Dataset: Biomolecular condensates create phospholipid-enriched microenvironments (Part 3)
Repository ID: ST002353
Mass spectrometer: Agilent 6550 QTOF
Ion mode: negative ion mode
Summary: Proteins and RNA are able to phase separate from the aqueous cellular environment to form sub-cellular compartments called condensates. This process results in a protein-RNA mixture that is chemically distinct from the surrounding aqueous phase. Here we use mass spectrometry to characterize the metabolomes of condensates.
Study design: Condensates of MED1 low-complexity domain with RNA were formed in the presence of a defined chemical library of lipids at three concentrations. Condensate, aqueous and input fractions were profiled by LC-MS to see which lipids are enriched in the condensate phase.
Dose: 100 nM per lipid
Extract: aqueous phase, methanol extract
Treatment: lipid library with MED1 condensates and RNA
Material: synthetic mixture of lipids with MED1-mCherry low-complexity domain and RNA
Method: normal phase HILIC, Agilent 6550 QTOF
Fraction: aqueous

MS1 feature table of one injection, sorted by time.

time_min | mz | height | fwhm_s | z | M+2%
17.60 | 197.081 | 5.7e3 | 20 | - | -
17.62 | 182.987 | 6.5e3 | 34 | - | -
17.65 | 120.960 | 8.1e3 | 35 | - | -
17.65 | 167.071 | 6.4e3 | 26 | - | -
17.65 | 625.970 | 6.2e3 | 21 | - | -
17.70 | 120.976 | 7.4e3 | 36 | - | -
17.70 | 129.092 | 5.3e3 | 25 | - | -
17.73 | 137.027 | 7.6e3 | 37 | - | -
17.73 | 237.147 | 7.4e3 | 33 | - | -
17.73 | 227.040 | 6.8e3 | 39 | - | -
17.82 | 215.005 | 7.0e3 | 40 | - | -
17.82 | 337.235 | 5.8e3 | 12 | - | -
17.88 | 405.186 | 7.8e3 | 34 | - | -
17.88 | 237.147 | 7.3e3 | 15 | - | -
17.88 | 265.180 | 6.9e3 | 39 | - | -
17.90 | 253.144 | 2.3e4 | 132 | - | -
17.92 | 83.011 | 1.0e4 | 95 | - | -
17.92 | 395.243 | 8.7e3 | 64 | - | -
17.92 | 219.102 | 8.7e3 | 108 | - | -
17.92 | 167.072 | 6.5e3 | 12 | - | -
17.93 | 390.036 | 1.9e4 | 99 | - | -
17.93 | 440.948 | 1.4e4 | 69 | - | -
17.95 | 358.031 | 1.1e4 | 111 | - | -
17.95 | 283.154 | 7.3e3 | 4 | - | -
17.97 | 521.035 | 2.5e4 | 66 | - | -
17.97 | 113.993 | 9.8e3 | 106 | - | -
17.97 | 181.087 | 7.7e3 | 48 | - | -
17.98 | 265.109 | 1.4e4 | 105 | - | -
17.98 | 249.149 | 1.2e4 | 108 | - | -
18.00 | 181.009 | 2.5e4 | 84 | - | -
18.00 | 263.012 | 2.0e4 | 68 | - | -
18.00 | 359.034 | 7.9e3 | 27 | - | -
18.00 | 633.034 | 7.0e3 | 17 | - | -
18.02 | 224.023 | 3.6e4 | 73 | 1 | -
18.02 | 127.001 | 3.0e4 | 92 | - | -
18.02 | 225.143 | 1.3e4 | 114 | - | -
18.03 | 241.108 | 1.6e4 | 9 | - | -
18.03 | 427.017 | 8.8e3 | 51 | - | -
18.05 | 305.134 | 2.3e4 | 50 | - | -
18.05 | 431.065 | 1.4e4 | 89 | - | -
18.05 | 240.132 | 1.2e4 | 105 | - | -
18.07 | 655.420 | 1.2e4 | 87 | - | -
18.07 | 194.090 | 7.0e3 | 56 | - | -
18.08 | 183.064 | 1.2e4 | 105 | - | -
18.08 | 603.038 | 1.1e4 | 63 | - | -
18.08 | 522.951 | 9.7e3 | 69 | - | -
18.08 | 440.035 | 8.5e3 | 59 | - | -
18.10 | 277.028 | 1.3e4 | 70 | - | -
18.10 | 258.989 | 1.2e4 | 107 | - | -
18.10 | 418.967 | 8.7e3 | 91 | - | -
18.10 | 252.133 | 8.2e3 | 105 | - | -
18.11 | 336.964 | 1.6e4 | 106 | - | -
18.13 | 551.031 | 2.0e4 | 44 | - | -
18.13 | 190.999 | 1.1e4 | 107 | - | -
18.13 | 504.996 | 1.1e4 | 56 | - | -
18.13 | 470.032 | 7.8e3 | 37 | - | -
18.15 | 340.991 | 2.0e4 | 72 | - | -
18.16 | 195.025 | 1.5e4 | 80 | - | -
18.18 | 236.141 | 1.9e4 | 126 | - | -
18.18 | 422.993 | 1.3e4 | 61 | - | -
18.18 | 513.068 | 8.5e3 | 51 | - | -
18.20 | 44.997 | 2.0e4 | 116 | - | -
18.20 | 336.050 | 2.0e4 | 121 | - | -
18.20 | 237.147 | 7.1e3 | 8 | - | -
18.20 | 256.236 | 7.0e3 | 13 | - | -
18.21 | 195.139 | 9.8e3 | 106 | - | -
18.23 | 315.066 | 9.5e3 | 31 | - | -
18.25 | 143.108 | 8.8e3 | 109 | - | -
18.26 | 254.961 | 3.9e4 | 141 | - | -
18.26 | 293.093 | 1.2e4 | 8 | - | -
18.30 | 358.946 | 2.0e4 | 90 | - | -
18.30 | 391.173 | 1.8e4 | 111 | - | -
18.31 | 251.129 | 3.6e4 | 175 | - | -
18.31 | 61.018 | 2.0e4 | 121 | - | -
18.31 | 183.033 | 8.8e3 | 46 | - | -
18.33 | 213.038 | 1.8e4 | 110 | - | -
18.38 | 267.086 | 1.2e4 | 113 | - | -
18.40 | 268.978 | 9.3e3 | 98 | - | -
18.41 | 418.912 | 9.1e3 | 97 | - | -
18.50 | 396.930 | 1.3e4 | 108 | - | -
18.50 | 182.984 | 6.1e3 | 9 | - | -
18.55 | 349.063 | 3.1e4 | 144 | - | -
18.55 | 308.997 | 5.4e3 | 29 | - | -
18.56 | 375.178 | 6.3e3 | 34 | - | -
18.59 | 129.092 | 6.5e3 | 30 | - | -
18.59 | 337.235 | 5.3e3 | 6 | - | -
18.61 | 211.134 | 1.8e4 | 122 | - | -
18.64 | 277.144 | 7.3e3 | 19 | - | -
18.64 | 369.192 | 6.6e3 | 32 | - | -
18.68 | 227.040 | 7.0e3 | 49 | - | -
18.68 | 255.963 | 5.9e3 | 30 | - | -
18.69 | 1034.991 | 2.7e4 | 166 | - | -
18.69 | 208.142 | 5.9e3 | 21 | - | -
18.71 | 327.946 | 7.0e3 | 21 | - | -
18.73 | 326.994 | 7.0e3 | 18 | - | -
18.73 | 261.010 | 5.2e3 | 23 | - | -
18.73 | 253.106 | 5.0e3 | 8 | - | -
18.74 | 313.931 | 2.5e4 | 20 | - | -
18.74 | 368.963 | 8.8e3 | 20 | - | -
18.74 | 324.921 | 5.5e3 | 11 | - | -
